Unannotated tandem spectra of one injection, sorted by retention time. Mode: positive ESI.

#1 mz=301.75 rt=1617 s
121.0991 <100>, 157.0990 <97>, 181.0978 <92>, 119.0822 <90>, 159.1114 <87>,
107.0863 <81>, 143.0819 <77>, 145.0974 <73>, 105.0678 <71>, 133.0976 <71>,
197.1319 <70>, 109.0991 <70>, 107.0820 <69>, 169.0969 <68>

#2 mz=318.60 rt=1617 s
212.0433 <100>, 184.0456 <85>, 184.0513 <80>, 121.0991 <78>, 119.0837 <73>,
315.1932 <72>, 145.0974 <67>, 313.1801 <63>, 313.1851 <63>, 95.0840 <62>,
159.1167 <60>, 157.0972 <57>, 152.0254 <56>, 143.0819 <54>

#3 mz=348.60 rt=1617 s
107.0849 <100>, 119.0837 <97>, 310.3443 <89>, 133.0992 <81>, 145.0991 <80>,
171.1147 <77>, 310.3492 <76>, 157.0990 <74>, 121.0960 <73>, 159.1114 <69>,
109.0991 <67>, 183.1135 <63>, 81.0673 <62>, 195.1147 <62>

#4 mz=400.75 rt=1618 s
107.0834 <100>, 133.0976 <91>, 145.1007 <88>, 119.0837 <86>, 147.1167 <84>,
157.1007 <83>, 159.1131 <80>, 133.1025 <78>, 109.1005 <77>, 145.0974 <73>,
121.0991 <70>, 135.1152 <69>, 143.0819 <66>, 393.2058 <66>

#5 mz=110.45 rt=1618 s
57.9337 <100>, 72.9357 <50>, 71.9285 <50>, 58.0642 <37>, 55.9328 <32>,
62.9278 <32>, 59.9285 <31>, 77.0371 <15>, 81.9355 <14>, 91.0523 <14>,
59.0719 <12>, 89.9398 <10>, 64.9257 <10>, 89.9372 <9>

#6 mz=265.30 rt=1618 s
145.0991 <100>, 119.0807 <91>, 105.0679 <78>, 119.0838 <76>, 159.1132 <74>,
159.1167 <68>, 157.0990 <60>, 131.0840 <59>, 173.1298 <58>, 169.0988 <55>,
147.1151 <54>, 133.0993 <54>, 109.0977 <52>, 131.0808 <52>

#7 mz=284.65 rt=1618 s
105.0693 <100>, 119.0853 <97>, 157.0990 <82>, 145.0991 <78>, 121.0992 <72>,
189.0907 <71>, 133.0993 <67>, 159.1167 <65>, 95.0827 <64>, 143.0819 <63>,
105.0650 <62>, 183.1155 <62>, 119.0884 <59>, 107.0849 <58>

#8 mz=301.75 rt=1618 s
105.0679 <100>, 145.0991 <99>, 157.1008 <96>, 181.0979 <89>, 299.1958 <80>,
107.0835 <77>, 133.0977 <77>, 119.0853 <73>, 173.1279 <71>, 95.0827 <69>,
299.2007 <69>, 169.0970 <68>, 157.0973 <68>, 159.1150 <68>

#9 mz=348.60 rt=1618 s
119.0853 <100>, 310.3494 <84>, 310.3444 <79>, 119.0807 <78>, 157.1008 <74>,
107.0835 <73>, 171.1130 <72>, 121.0976 <69>, 121.1007 <69>, 145.1025 <68>,
133.0977 <65>, 157.0973 <64>, 159.1114 <62>, 159.1167 <59>

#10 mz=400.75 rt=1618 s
119.0823 <100>, 133.0960 <80>, 107.0849 <79>, 105.0679 <77>, 145.0974 <69>,
121.0992 <69>, 159.1132 <67>, 187.1460 <66>, 109.0991 <65>, 161.1348 <64>,
123.1159 <63>, 147.1134 <63>, 131.0840 <60>, 95.0841 <59>

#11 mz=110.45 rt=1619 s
57.9337 <100>, 71.9273 <53>, 72.9357 <50>, 58.0642 <31>, 59.9296 <29>,
55.9338 <29>, 62.9278 <27>, 91.0523 <20>, 77.0371 <18>, 59.0719 <12>,
81.9368 <11>, 89.9385 <9>, 65.0366 <9>, 79.0537 <8>

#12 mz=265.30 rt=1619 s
159.1132 <100>, 145.0974 <93>, 119.0838 <93>, 105.0693 <82>, 157.0990 <80>,
133.0993 <78>, 145.1008 <74>, 105.0664 <72>, 171.1148 <69>, 147.1134 <66>,
143.0853 <65>, 121.0992 <63>, 131.0840 <62>, 107.0849 <60>

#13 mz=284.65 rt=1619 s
145.0974 <100>, 119.0853 <93>, 107.0835 <84>, 93.0674 <83>, 119.0823 <82>,
157.0990 <81>, 171.1130 <78>, 81.0673 <78>, 105.0693 <75>, 105.0664 <73>,
185.1291 <73>, 131.0824 <70>, 185.1329 <70>, 189.0907 <69>

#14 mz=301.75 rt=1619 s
157.0990 <100>, 133.0977 <92>, 105.0664 <85>, 81.0686 <84>, 145.0974 <81>,
119.0807 <79>, 299.2007 <78>, 181.0979 <77>, 171.1130 <77>, 95.0827 <74>,
157.1026 <70>, 119.0838 <69>, 297.1813 <69>, 159.1114 <67>

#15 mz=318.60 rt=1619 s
184.0476 <100>, 157.0973 <93>, 315.1909 <91>, 159.1132 <90>, 119.0838 <90>,
212.0454 <86>, 313.1802 <84>, 105.0664 <82>, 145.0974 <80>, 313.1728 <78>,
95.0841 <76>, 133.0977 <75>, 315.1984 <74>, 184.0533 <73>

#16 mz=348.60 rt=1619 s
133.0977 <100>, 107.0835 <94>, 310.3469 <89>, 133.1009 <88>, 145.0974 <88>,
119.0838 <79>, 81.0660 <66>, 109.0977 <65>, 121.1007 <63>, 159.1132 <62>,
310.3518 <62>, 157.0990 <62>, 157.0955 <58>, 131.0808 <57>

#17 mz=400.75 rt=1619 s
121.0992 <100>, 159.1132 <71>, 133.0993 <71>, 119.0838 <65>, 145.0991 <60>,
391.2264 <59>, 173.1261 <55>, 397.2194 <53>, 95.0827 <52>, 308.1447 <52>,
109.0977 <52>, 308.1349 <52>, 381.2415 <51>, 107.0835 <51>

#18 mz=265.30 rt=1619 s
119.0822 <100>, 105.0678 <95>, 145.0974 <83>, 159.1131 <81>, 131.0824 <76>,
157.1007 <74>, 95.0826 <68>, 119.0853 <65>, 143.0836 <65>, 107.0820 <64>,
107.0863 <59>, 133.0992 <59>, 171.1129 <57>, 255.1741 <57>

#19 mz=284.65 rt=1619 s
119.0837 <100>, 105.0678 <80>, 107.0820 <79>, 131.0840 <78>, 157.0972 <78>,
107.0849 <75>, 81.0673 <71>, 143.0819 <70>, 155.0802 <66>, 145.0991 <66>,
183.1174 <65>, 165.0432 <61>, 133.0992 <61>, 169.0988 <61>

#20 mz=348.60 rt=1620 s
119.0837 <100>, 121.1007 <78>, 145.0974 <72>, 109.0976 <69>, 105.0664 <67>,
109.1006 <66>, 131.0840 <63>, 107.0820 <62>, 310.3468 <58>, 343.2219 <56>,
133.0976 <54>, 159.1131 <54>, 107.0849 <53>, 159.1167 <52>

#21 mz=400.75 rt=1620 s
121.0960 <100>, 145.0991 <99>, 121.0991 <98>, 95.0826 <96>, 135.1152 <95>,
109.0991 <95>, 107.0834 <90>, 147.1150 <88>, 119.0853 <80>, 159.1131 <76>,
123.1143 <75>, 395.2826 <74>, 171.1147 <74>, 133.1008 <73>

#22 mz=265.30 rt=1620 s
105.0693 <100>, 145.0991 <87>, 119.0837 <86>, 105.0664 <83>, 171.1111 <76>,
143.0819 <74>, 159.1131 <73>, 157.0990 <68>, 133.0992 <64>, 131.0824 <64>,
183.1136 <59>, 107.0820 <59>, 255.1718 <56>, 121.0991 <56>

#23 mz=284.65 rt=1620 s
119.0837 <100>, 145.0974 <89>, 105.0664 <87>, 169.0988 <78>, 145.1008 <75>,
121.0991 <67>, 159.1149 <66>, 105.0693 <65>, 95.0840 <65>, 133.0992 <64>,
157.0990 <64>, 171.1111 <62>, 143.0836 <62>, 131.0824 <60>

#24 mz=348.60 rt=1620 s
119.0837 <100>, 310.3443 <95>, 145.0991 <94>, 133.0976 <88>, 107.0849 <87>,
105.0693 <86>, 341.2092 <84>, 306.1246 <82>, 121.0991 <80>, 159.1131 <79>,
133.1008 <77>, 131.0824 <77>, 143.0836 <75>, 109.0976 <72>

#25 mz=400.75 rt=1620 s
133.0992 <100>, 121.0991 <90>, 119.0822 <89>, 109.0976 <88>, 173.1297 <83>,
107.0820 <81>, 107.0849 <75>, 145.0991 <72>, 147.1150 <68>, 159.1149 <67>,
157.0990 <66>, 135.1119 <66>, 109.1006 <65>, 161.0938 <64>

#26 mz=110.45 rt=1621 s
57.9337 <100>, 71.9284 <55>, 72.9357 <55>, 58.0641 <38>, 59.9285 <35>,
55.9327 <30>, 62.9277 <30>, 77.0371 <17>, 91.0523 <17>, 59.0719 <16>,
55.0532 <14>, 81.9367 <12>, 79.0524 <11>, 89.9384 <10>

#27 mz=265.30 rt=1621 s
105.0678 <100>, 145.0990 <98>, 159.1148 <97>, 119.0852 <93>, 157.0989 <81>,
171.1147 <79>, 131.0823 <77>, 145.1024 <75>, 107.0819 <74>, 107.0848 <73>,
143.0835 <72>, 121.1006 <65>, 173.1296 <64>, 133.1008 <62>

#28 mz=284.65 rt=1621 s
145.0990 <100>, 157.1007 <92>, 119.0852 <88>, 143.0835 <82>, 105.0692 <79>,
81.0685 <74>, 107.0819 <71>, 159.1131 <68>, 181.0977 <67>, 169.0969 <67>,
131.0839 <65>, 197.1279 <63>, 157.0954 <63>, 165.0449 <62>

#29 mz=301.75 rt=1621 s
157.0972 <100>, 145.1007 <97>, 145.0973 <87>, 105.0692 <78>, 159.1148 <76>,
171.1147 <71>, 119.0837 <70>, 299.2029 <67>, 157.1024 <65>, 171.1110 <65>,
121.1006 <64>, 131.0839 <64>, 297.1786 <64>, 143.0818 <62>

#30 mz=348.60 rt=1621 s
306.1294 <100>, 310.3466 <84>, 306.1196 <66>, 133.0975 <63>, 121.0975 <62>,
107.0834 <62>, 131.0839 <61>, 341.2116 <60>, 119.0822 <59>, 147.1150 <58>,
173.1278 <55>, 119.0852 <54>, 159.1131 <53>, 341.2038 <53>

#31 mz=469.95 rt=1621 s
439.2470 <100>, 292.0748 <74>, 451.2740 <72>, 366.1500 <72>, 467.2704 <66>,
173.1278 <65>, 437.2661 <64>, 453.2863 <62>, 439.2852 <61>, 453.3073 <59>,
455.2732 <59>, 445.2698 <58>, 457.2674 <58>, 435.2604 <57>

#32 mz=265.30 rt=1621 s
157.0989 <100>, 143.0852 <89>, 105.0678 <80>, 159.1131 <80>, 119.0837 <78>,
145.1007 <77>, 143.0818 <76>, 171.1128 <70>, 119.0806 <63>, 133.0992 <62>,
95.0853 <59>, 121.0991 <59>, 81.0672 <58>, 169.0987 <58>

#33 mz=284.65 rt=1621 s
119.0837 <100>, 105.0678 <93>, 107.0805 <92>, 171.1165 <84>, 145.1007 <83>,
119.0867 <74>, 107.0834 <73>, 81.0698 <72>, 157.1007 <69>, 157.0972 <67>,
131.0807 <65>, 133.1008 <65>, 165.0467 <64>, 121.0975 <64>

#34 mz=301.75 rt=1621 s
131.0823 <100>, 119.0822 <92>, 157.0989 <87>, 119.0867 <84>, 105.0678 <83>,
169.0987 <80>, 133.0975 <79>, 107.0863 <79>, 105.0649 <78>, 171.1128 <74>,
145.0956 <73>, 145.1007 <73>, 109.1005 <72>, 299.1931 <70>

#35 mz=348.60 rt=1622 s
310.3466 <100>, 119.0837 <92>, 306.1245 <73>, 306.1270 <73>, 310.3516 <72>,
306.1319 <71>, 145.0990 <69>, 119.0867 <64>, 121.0991 <62>, 310.3368 <60>,
341.2116 <58>, 133.0992 <54>, 95.0840 <54>, 159.1148 <54>

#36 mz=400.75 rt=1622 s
119.0852 <100>, 133.0992 <93>, 119.0822 <75>, 109.1005 <71>, 157.0989 <63>,
159.1131 <63>, 121.0975 <59>, 159.1166 <59>, 93.0660 <57>, 105.0663 <57>,
133.0959 <57>, 107.0848 <55>, 145.0973 <55>, 149.0951 <54>

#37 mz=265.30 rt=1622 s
119.0821 <100>, 143.0817 <97>, 105.0677 <87>, 119.0851 <87>, 157.1023 <84>,
157.0953 <77>, 145.0989 <75>, 145.0955 <75>, 105.0706 <74>, 155.0852 <72>,
159.1129 <70>, 171.1145 <70>, 157.0988 <69>, 131.0838 <69>

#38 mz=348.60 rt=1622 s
310.3464 <100>, 341.2087 <84>, 145.0972 <72>, 109.1019 <72>, 306.1317 <72>,
131.0838 <63>, 133.0991 <63>, 107.0847 <62>, 119.0851 <61>, 121.1005 <60>,
119.0821 <59>, 341.2191 <58>, 81.0672 <56>, 306.1267 <55>

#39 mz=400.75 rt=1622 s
119.0836 <100>, 383.2501 <90>, 109.0990 <86>, 121.0974 <84>, 107.0833 <82>,
133.0974 <75>, 159.1112 <72>, 171.1164 <67>, 395.2597 <65>, 135.1150 <64>,
145.1006 <64>, 159.1165 <64>, 395.2514 <64>, 383.2089 <63>

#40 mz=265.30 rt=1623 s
119.0836 <100>, 105.0677 <90>, 145.1006 <87>, 157.0970 <85>, 159.1129 <84>,
145.0972 <81>, 119.0867 <80>, 159.1165 <78>, 133.0991 <75>, 143.0817 <74>,
199.0246 <72>, 143.0851 <68>, 131.0822 <67>, 129.0664 <62>

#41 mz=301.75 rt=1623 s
119.0821 <100>, 145.0989 <84>, 121.0974 <76>, 169.1004 <75>, 159.1147 <68>,
299.1978 <67>, 105.0691 <66>, 171.1145 <64>, 297.1832 <63>, 131.0806 <62>,
183.1152 <60>, 133.0991 <58>, 217.0584 <54>, 107.0818 <53>

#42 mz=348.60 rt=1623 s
310.3464 <100>, 310.3538 <69>, 341.2036 <69>, 145.0972 <65>, 341.2113 <59>,
119.0821 <56>, 107.0818 <51>, 341.2165 <50>, 109.0975 <46>, 121.0990 <46>,
145.1006 <44>, 341.1984 <44>, 105.0677 <43>, 157.0988 <43>

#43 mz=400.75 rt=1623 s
159.1129 <100>, 133.0991 <96>, 147.1132 <93>, 119.0805 <90>, 109.0975 <86>,
395.2570 <85>, 107.0833 <82>, 119.0836 <82>, 145.0955 <77>, 157.0988 <75>,
171.1109 <75>, 379.2289 <72>, 123.1141 <72>, 109.1019 <72>

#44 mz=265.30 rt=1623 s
119.0836 <100>, 143.0835 <94>, 131.0822 <91>, 107.0833 <82>, 105.0663 <82>,
157.1006 <80>, 171.1128 <79>, 145.0990 <71>, 159.1130 <71>, 109.1005 <67>,
181.0995 <60>, 133.0975 <60>, 199.0246 <59>, 133.1007 <56>

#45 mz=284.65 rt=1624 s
157.0989 <100>, 105.0692 <93>, 119.0836 <90>, 159.1166 <79>, 107.0848 <77>,
119.0806 <75>, 133.0991 <75>, 279.1731 <71>, 171.1164 <71>, 109.0990 <66>,
185.1289 <66>, 155.0818 <61>, 121.0975 <60>, 145.0956 <60>

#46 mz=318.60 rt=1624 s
119.0836 <100>, 229.0401 <76>, 199.0227 <71>, 315.1955 <66>, 147.1149 <63>,
145.0990 <61>, 133.0991 <61>, 107.0848 <57>, 199.0266 <55>, 211.0426 <54>,
157.0989 <54>, 81.0660 <53>, 287.1150 <53>, 107.0819 <53>

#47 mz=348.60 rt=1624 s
310.3465 <100>, 310.3416 <77>, 341.2063 <73>, 310.3515 <71>, 119.0821 <68>,
159.1166 <58>, 133.0991 <49>, 341.2193 <46>, 133.0959 <44>, 121.1006 <44>,
95.0853 <43>, 171.1146 <43>, 109.0975 <43>, 145.0956 <42>

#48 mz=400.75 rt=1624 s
121.0990 <100>, 119.0821 <85>, 119.0852 <78>, 105.0692 <76>, 133.0991 <76>,
109.1005 <75>, 145.1023 <74>, 159.1148 <72>, 145.0973 <68>, 107.0848 <67>,
109.0975 <60>, 395.2822 <59>, 387.2541 <58>, 95.0839 <58>

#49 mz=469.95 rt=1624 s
436.1687 <100>, 443.2723 <78>, 437.2718 <66>, 121.0990 <61>, 467.2611 <60>,
441.2292 <58>, 451.2470 <57>, 459.2477 <57>, 451.2798 <56>, 439.2792 <56>,
451.2530 <56>, 453.2533 <56>, 119.0836 <56>, 453.2802 <55>

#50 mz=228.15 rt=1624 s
119.0836 <100>, 105.0692 <98>, 91.0522 <60>, 143.0835 <60>, 133.1007 <56>,
133.0975 <55>, 131.0822 <51>, 107.0819 <50>, 145.0990 <50>, 157.0971 <48>,
131.0855 <47>, 129.0680 <47>, 93.0673 <44>, 165.0683 <42>

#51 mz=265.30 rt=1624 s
105.0663 <100>, 157.1006 <84>, 171.1146 <84>, 119.0821 <83>, 159.1130 <78>,
145.0990 <75>, 131.0855 <74>, 133.0959 <69>, 105.0692 <68>, 133.0991 <65>,
199.0246 <65>, 121.1006 <65>, 143.0851 <62>, 131.0822 <59>

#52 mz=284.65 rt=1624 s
145.0990 <100>, 157.0971 <87>, 105.0663 <85>, 183.1153 <81>, 143.0835 <80>,
121.0975 <77>, 119.0821 <74>, 133.1040 <73>, 157.1041 <72>, 159.1130 <68>,
109.1005 <67>, 171.1164 <65>, 169.1023 <65>, 121.1006 <64>

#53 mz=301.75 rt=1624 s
119.0852 <100>, 145.0990 <89>, 157.0953 <74>, 133.0975 <71>, 195.0675 <70>,
105.0692 <66>, 299.1979 <63>, 159.1148 <61>, 157.0989 <60>, 131.0855 <59>,
107.0862 <58>, 269.1408 <58>, 119.0821 <56>, 145.0956 <55>

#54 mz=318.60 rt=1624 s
199.0246 <100>, 315.1930 <89>, 199.0286 <82>, 107.0833 <72>, 229.0358 <71>,
133.1007 <68>, 119.0836 <66>, 312.3605 <66>, 109.0990 <66>, 131.0822 <64>,
211.0385 <63>, 171.1164 <59>, 121.0990 <56>, 105.0692 <56>

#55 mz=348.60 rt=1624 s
310.3441 <100>, 341.2141 <93>, 310.3490 <85>, 341.2089 <75>, 341.2037 <61>,
157.0989 <58>, 133.0991 <58>, 199.0246 <57>, 145.1006 <56>, 107.0833 <56>,
81.0685 <55>, 171.1164 <55>, 119.0821 <53>, 109.0990 <52>

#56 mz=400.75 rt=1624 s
119.0836 <100>, 109.1005 <98>, 81.0685 <86>, 95.0839 <79>, 157.0989 <75>,
121.0990 <72>, 159.1183 <71>, 107.0848 <70>, 171.1109 <65>, 175.1118 <64>,
95.0867 <63>, 145.0990 <63>, 173.0945 <62>, 133.0991 <62>

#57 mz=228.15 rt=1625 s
119.0850 <100>, 105.0676 <100>, 133.0990 <68>, 91.0535 <67>, 145.0988 <63>,
131.0837 <62>, 143.0850 <60>, 145.1022 <59>, 157.0987 <53>, 129.0679 <51>,
81.0697 <50>, 128.0602 <48>, 107.0832 <47>, 55.0531 <45>

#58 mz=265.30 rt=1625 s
143.0850 <100>, 119.0835 <88>, 105.0676 <87>, 145.0988 <85>, 131.0869 <78>,
157.1004 <77>, 131.0821 <72>, 145.1022 <70>, 159.1164 <67>, 199.0244 <66>,
105.0705 <62>, 107.0861 <61>, 107.0832 <61>, 133.0990 <60>

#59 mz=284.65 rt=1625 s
105.0691 <100>, 119.0835 <84>, 133.0990 <76>, 131.0821 <72>, 157.0987 <67>,
145.1022 <67>, 55.0531 <67>, 143.0816 <66>, 159.1128 <63>, 107.0847 <62>,
143.0867 <62>, 157.1040 <62>, 121.0974 <62>, 171.1181 <61>

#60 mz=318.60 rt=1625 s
157.0987 <100>, 199.0264 <87>, 121.0958 <76>, 105.0691 <68>, 119.0835 <66>,
145.1005 <65>, 312.3577 <65>, 143.0833 <61>, 121.1004 <59>, 171.1163 <58>,
107.0832 <57>, 131.0837 <56>, 159.1146 <56>, 105.0662 <53>

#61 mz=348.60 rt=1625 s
310.3437 <100>, 341.2111 <60>, 145.0971 <56>, 133.0974 <53>, 109.1003 <53>,
107.0847 <52>, 145.1005 <52>, 159.1146 <52>, 119.0850 <50>, 341.2059 <49>,
121.1004 <43>, 171.1144 <42>, 157.0969 <41>, 121.0974 <40>

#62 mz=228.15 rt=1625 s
119.0850 <100>, 105.0691 <99>, 133.0990 <65>, 131.0853 <62>, 143.0833 <58>,
129.0679 <57>, 157.1004 <55>, 145.0988 <53>, 107.0847 <53>, 91.0548 <53>,
55.0531 <50>, 81.0697 <50>, 79.0536 <49>, 128.0587 <48>

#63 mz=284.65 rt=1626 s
105.0662 <100>, 159.1146 <97>, 145.0988 <93>, 131.0853 <89>, 119.0850 <87>,
157.0969 <85>, 157.1004 <83>, 133.0990 <78>, 143.0833 <75>, 81.0684 <73>,
145.1022 <72>, 119.0805 <70>, 95.0838 <66>, 107.0847 <65>

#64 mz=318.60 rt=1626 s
199.0244 <100>, 171.1144 <94>, 119.0835 <71>, 159.1164 <69>, 157.0987 <67>,
315.1952 <66>, 109.1018 <65>, 105.0691 <62>, 107.0832 <60>, 145.0971 <58>,
315.1902 <57>, 95.0825 <54>, 133.1006 <54>, 287.1123 <54>

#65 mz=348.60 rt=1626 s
310.3437 <100>, 310.3487 <73>, 119.0805 <69>, 310.3536 <65>, 341.2085 <61>,
107.0847 <60>, 119.0850 <59>, 159.1146 <58>, 171.1144 <57>, 341.2033 <55>,
133.1006 <54>, 109.0974 <53>, 341.2137 <53>, 199.0244 <52>

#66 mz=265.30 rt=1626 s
119.0836 <100>, 145.0989 <96>, 105.0677 <95>, 133.0991 <91>, 157.1006 <86>,
143.0834 <86>, 159.1165 <85>, 199.0246 <85>, 107.0847 <82>, 81.0697 <79>,
159.1130 <74>, 55.0542 <72>, 131.0822 <67>, 69.0689 <62>

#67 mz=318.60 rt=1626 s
119.0836 <100>, 107.0818 <69>, 143.0834 <67>, 199.0206 <62>, 131.0806 <61>,
133.0975 <60>, 315.1979 <58>, 185.1307 <55>, 145.0989 <54>, 199.0246 <54>,
159.1147 <53>, 131.0854 <52>, 109.0990 <52>, 105.0677 <51>

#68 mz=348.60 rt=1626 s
310.3440 <100>, 107.0833 <75>, 119.0836 <64>, 145.0989 <59>, 131.0838 <55>,
121.0990 <54>, 171.1145 <50>, 159.1165 <50>, 133.0975 <49>, 147.1132 <49>,
105.0677 <49>, 120.0415 <48>, 341.2088 <44>, 143.0800 <43>

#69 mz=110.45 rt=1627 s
57.9336 <100>, 72.9356 <56>, 71.9284 <56>, 58.0641 <35>, 77.0370 <35>,
59.9284 <33>, 62.9277 <31>, 55.9338 <30>, 55.0532 <29>, 91.0522 <20>,
91.0549 <20>, 79.0524 <18>, 89.9384 <13>, 105.0677 <13>

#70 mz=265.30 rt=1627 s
105.0677 <100>, 119.0836 <96>, 157.1006 <94>, 145.0989 <90>, 159.1165 <84>,
143.0834 <81>, 131.0838 <74>, 145.1023 <69>, 171.1127 <68>, 119.0805 <66>,
157.0953 <65>, 171.1164 <64>, 199.0266 <64>, 197.1317 <60>

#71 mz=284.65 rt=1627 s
119.0821 <100>, 105.0677 <97>, 145.1006 <87>, 241.0643 <84>, 157.0988 <81>,
159.1130 <74>, 143.0800 <72>, 121.0990 <72>, 133.0991 <71>, 171.1164 <71>,
169.0986 <69>, 143.0851 <68>, 183.1171 <67>, 81.0672 <64>

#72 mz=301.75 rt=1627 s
133.0991 <100>, 121.1005 <99>, 157.0988 <98>, 145.0989 <89>, 105.0677 <84>,
107.0847 <77>, 159.1147 <75>, 119.0836 <74>, 169.0986 <73>, 195.1184 <71>,
121.0974 <69>, 159.0793 <69>, 131.0838 <67>, 109.0975 <66>

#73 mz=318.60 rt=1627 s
157.0988 <100>, 145.0989 <84>, 119.0851 <76>, 105.0677 <75>, 119.0821 <74>,
81.0672 <67>, 133.0991 <63>, 121.0974 <60>, 315.1904 <60>, 197.1337 <57>,
171.1201 <56>, 109.0990 <55>, 313.2145 <54>, 107.0818 <53>

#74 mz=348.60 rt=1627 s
310.3464 <100>, 310.3514 <79>, 119.0836 <66>, 341.2036 <65>, 109.0990 <64>,
133.0975 <64>, 95.0839 <62>, 105.0691 <58>, 119.0805 <56>, 328.3580 <55>,
143.0817 <55>, 159.1147 <55>, 107.0818 <55>, 105.0663 <54>

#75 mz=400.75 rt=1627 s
283.2623 <100>, 284.2650 <19>, 270.1412 <10>, 270.1320 <6>, 157.1006 <5>,
107.0818 <4>, 121.1005 <4>, 147.1132 <4>, 121.0974 <4>, 107.0847 <3>,
119.0821 <3>, 109.1004 <3>, 159.1130 <3>, 135.1167 <3>

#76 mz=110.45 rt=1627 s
57.9336 <100>, 72.9356 <59>, 71.9283 <57>, 62.9277 <36>, 58.0640 <35>,
77.0370 <33>, 59.9284 <33>, 55.0532 <29>, 55.9337 <28>, 91.0535 <21>,
79.0548 <14>, 59.0729 <13>, 89.9383 <12>, 81.9353 <11>

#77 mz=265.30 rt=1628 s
157.0987 <100>, 119.0835 <95>, 105.0662 <93>, 145.0988 <83>, 133.1006 <66>,
119.0866 <63>, 173.1294 <62>, 169.1021 <62>, 171.1144 <59>, 159.1129 <59>,
143.0800 <58>, 131.0821 <57>, 107.0832 <51>, 131.0853 <49>

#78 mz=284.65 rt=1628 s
105.0720 <100>, 119.0851 <91>, 241.0664 <86>, 145.0988 <86>, 81.0697 <82>,
105.0676 <82>, 95.0825 <80>, 95.0852 <79>, 107.0818 <78>, 171.1126 <73>,
143.0816 <70>, 282.2188 <68>, 157.0987 <67>, 121.0989 <67>

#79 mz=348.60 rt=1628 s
107.0832 <100>, 310.3463 <94>, 145.0971 <93>, 341.2034 <89>, 133.0974 <87>,
328.3502 <86>, 119.0835 <85>, 157.1040 <76>, 159.1146 <70>, 121.0989 <67>,
105.0691 <66>, 161.1309 <66>, 328.3629 <62>, 157.0987 <61>

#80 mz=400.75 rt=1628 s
283.2621 <100>, 284.2672 <18>, 270.1364 <9>, 270.1434 <5>, 109.0974 <3>,
107.0832 <3>, 109.1004 <2>, 285.2693 <2>, 283.2409 <2>

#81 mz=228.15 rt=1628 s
105.0691 <100>, 119.0835 <88>, 91.0521 <67>, 145.0988 <63>, 143.0816 <58>,
133.1006 <57>, 131.0821 <55>, 55.0532 <54>, 107.0847 <51>, 157.0987 <50>,
129.0663 <47>, 91.0548 <46>, 165.0663 <46>, 93.0672 <44>

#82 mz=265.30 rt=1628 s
105.0676 <100>, 145.1005 <73>, 131.0821 <65>, 81.0684 <65>, 143.0833 <64>,
119.0835 <62>, 119.0805 <56>, 157.1005 <56>, 145.0971 <55>, 133.1006 <54>,
105.0705 <53>, 171.1163 <51>, 95.0838 <51>, 181.0994 <49>

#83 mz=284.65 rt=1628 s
241.0664 <100>, 105.0676 <91>, 57.0692 <90>, 119.0835 <77>, 109.0989 <76>,
145.1005 <69>, 121.0989 <66>, 55.0521 <64>, 143.0816 <62>, 95.0838 <61>,
157.0952 <61>, 133.0990 <60>, 227.1782 <60>, 107.0847 <60>

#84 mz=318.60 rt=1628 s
119.0835 <100>, 95.0838 <92>, 105.0676 <87>, 251.1774 <86>, 315.2002 <81>,
145.0971 <77>, 145.1005 <71>, 315.1927 <70>, 169.0948 <69>, 121.0989 <68>,
251.1818 <67>, 133.0974 <66>, 147.1131 <62>, 159.1111 <60>

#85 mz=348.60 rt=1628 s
119.0835 <100>, 328.3553 <97>, 310.3487 <86>, 109.1004 <75>, 105.0691 <70>,
310.3438 <70>, 145.0988 <69>, 159.1164 <69>, 161.0971 <63>, 121.1005 <62>,
107.0832 <62>, 109.0974 <61>, 133.0974 <58>, 157.1005 <58>

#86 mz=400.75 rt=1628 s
283.2621 <100>, 284.2649 <15>, 270.1387 <5>, 270.1457 <2>

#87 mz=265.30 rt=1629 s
131.0854 <100>, 143.0834 <97>, 157.0953 <97>, 105.0663 <92>, 145.0972 <92>,
157.1006 <92>, 119.0851 <89>, 171.1145 <84>, 159.1129 <80>, 95.0839 <78>,
133.0991 <69>, 173.1313 <65>, 81.0685 <65>, 69.0677 <64>

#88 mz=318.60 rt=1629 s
95.0839 <100>, 119.0836 <97>, 171.1182 <89>, 109.1004 <83>, 171.1145 <74>,
199.1097 <74>, 145.0972 <73>, 105.0677 <72>, 107.0818 <71>, 131.0838 <70>,
315.2003 <67>, 107.0847 <65>, 209.1277 <65>, 81.0672 <65>

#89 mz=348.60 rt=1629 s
328.3580 <100>, 328.3504 <65>, 119.0851 <55>, 109.0990 <52>, 107.0818 <50>,
133.0958 <47>, 310.3439 <46>, 133.1007 <44>, 173.1295 <43>, 95.0839 <42>,
119.0821 <42>, 145.0989 <40>, 121.0990 <39>, 159.1165 <39>

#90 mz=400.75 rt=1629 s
283.2623 <100>, 284.2674 <15>, 270.1366 <4>

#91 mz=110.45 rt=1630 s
57.9336 <100>, 72.9356 <56>, 71.9284 <50>, 58.0641 <37>, 55.9338 <35>,
62.9277 <35>, 59.9295 <33>, 77.0370 <21>, 91.0522 <16>, 89.9384 <14>,
59.0708 <13>, 81.9366 <13>, 79.0524 <11>, 55.0532 <11>

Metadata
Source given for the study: Water
Run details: method: in-house method, reversed-phase LC-HRMS; material: river water passive sampler extract
Accession: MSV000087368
